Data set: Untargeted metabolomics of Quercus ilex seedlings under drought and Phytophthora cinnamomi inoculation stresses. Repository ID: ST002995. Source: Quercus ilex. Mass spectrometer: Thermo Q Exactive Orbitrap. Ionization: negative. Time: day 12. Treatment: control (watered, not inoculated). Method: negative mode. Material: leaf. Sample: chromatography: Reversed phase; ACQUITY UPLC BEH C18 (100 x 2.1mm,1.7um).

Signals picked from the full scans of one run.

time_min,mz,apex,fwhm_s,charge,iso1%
4.96,360.1086,1.3e6,3,-,-
4.96,609.1092,1.3e6,3,1,27
4.96,405.1300,9.4e5,3,-,-
4.96,521.1869,8.4e5,4,-,-
4.96,573.0670,7.5e5,3,-,-
4.96,471.1484,5.7e5,5,-,-
4.96,519.2065,5.4e5,4,-,-
4.96,439.1064,5.2e5,3,-,-
4.97,443.1541,4.0e6,4,1,19
4.97,229.0479,2.8e6,3,-,-
4.97,251.0300,2.8e6,3,-,-
4.97,571.2028,2.5e6,5,1,32
4.97,112.9816,2.3e6,24,-,-
4.97,285.1322,2.2e6,3,-,-
4.97,194.9463,1.4e6,104,-,-
4.97,267.0458,1.3e6,3,-,-
4.97,444.1300,1.0e6,4,-,-
4.97,85.0658,8.5e5,3,-,-
4.97,261.0290,7.8e5,3,-,-
4.97,567.1925,7.4e5,3,-,-
4.97,275.9934,7.3e5,3,-,-
4.97,363.1658,6.4e5,4,-,-
4.97,527.1981,6.4e5,3,-,-
4.97,319.0172,6.1e5,3,-,-
4.97,189.0299,5.0e5,3,-,-
4.99,563.2339,2.2e6,3,1,28
4.99,351.1292,2.2e6,3,-,-
4.99,525.1606,2.2e6,3,-,-
4.99,377.1813,2.2e6,4,1,25
4.99,451.2183,2.1e6,4,1,24
4.99,287.0671,1.5e6,3,-,-
4.99,543.0410,1.2e6,3,2,39
4.99,427.1369,1.0e6,3,-,-
4.99,431.1193,6.9e5,4,-,-
4.99,353.0873,5.4e5,2,-,-
4.99,365.1362,5.3e5,3,-,-
5.00,199.0974,2.3e6,3,-,-
5.00,110.9757,1.7e6,9,-,-
5.00,523.1449,1.2e6,3,1,29
5.00,271.1185,7.6e5,3,-,-
5.00,569.1870,5.7e5,11,-,-
5.02,927.1103,2.0e6,3,1,41
5.02,631.0935,1.6e6,4,1,34
5.02,531.0384,1.6e6,3,1,23
5.02,407.1094,1.5e6,4,1,16
5.02,337.1501,6.7e5,3,-,-
5.02,245.1026,5.3e5,3,-,-
5.03,448.1819,3.4e6,4,1,19
5.03,503.1224,3.3e6,4,1,23
5.03,391.1031,3.2e6,3,1,21
5.03,395.1554,2.3e6,3,-,-
5.03,517.1375,2.2e6,4,1,29
5.03,485.1874,2.0e6,3,-,-
5.03,551.1507,1.8e6,4,1,24
5.03,497.1693,1.7e6,4,1,19
5.03,305.1238,1.3e6,3,-,-
5.03,269.1004,1.3e6,3,-,-
5.03,471.1714,1.0e6,4,-,-
5.03,505.0964,9.6e5,3,-,-
5.03,181.0505,9.5e5,5,-,-
5.03,585.2519,6.9e5,3,-,-
5.03,513.0985,5.1e5,4,-,-
5.04,215.0923,3.2e6,3,-,-
5.04,281.1391,1.2e6,3,-,-
5.04,321.1009,1.1e6,3,-,-
5.04,530.1083,1.0e6,3,-,-
5.04,573.0667,9.1e5,3,-,-
5.04,447.1503,9.0e5,5,1,25
5.04,495.1507,8.0e5,4,-,-
5.04,529.2497,6.8e5,2,-,-
5.04,107.7999,6.1e5,4,-,-
5.04,439.1456,5.7e5,3,-,-
5.04,537.1738,5.1e5,6,-,-
5.06,565.1169,3.1e6,3,-,-
5.06,355.1370,2.4e6,2,-,-
5.06,481.1713,2.2e6,3,1,23
5.06,553.1566,8.4e5,4,-,-
5.06,497.2235,6.9e5,3,-,-
5.06,487.1014,5.9e5,3,-,-
5.07,239.0923,4.9e6,3,1,15
5.07,539.1763,3.1e6,6,1,26
5.07,405.1299,1.8e6,3,1,24
5.07,110.9756,1.6e6,4,-,-
5.07,407.0617,1.2e6,3,-,-
5.07,615.2289,1.1e6,3,-,-
5.07,257.1029,9.5e5,2,-,-
5.07,361.1401,8.6e5,3,-,-
5.07,575.1531,6.4e5,3,-,-
5.07,371.1335,5.7e5,4,-,-
5.08,613.1922,4.9e6,2,1,32
5.08,555.0750,3.6e6,6,1,25
5.08,391.1607,3.2e6,4,1,18
5.08,119.0500,2.4e6,3,-,-
5.08,553.1921,2.3e6,6,1,27
5.08,521.1874,1.1e6,5,1,26
5.08,539.0593,1.1e6,6,-,-
5.08,507.1865,1.1e6,4,-,-
5.08,593.2446,1.0e6,3,-,-
5.08,477.0592,9.5e5,3,-,-
5.08,305.0300,8.8e5,3,-,-
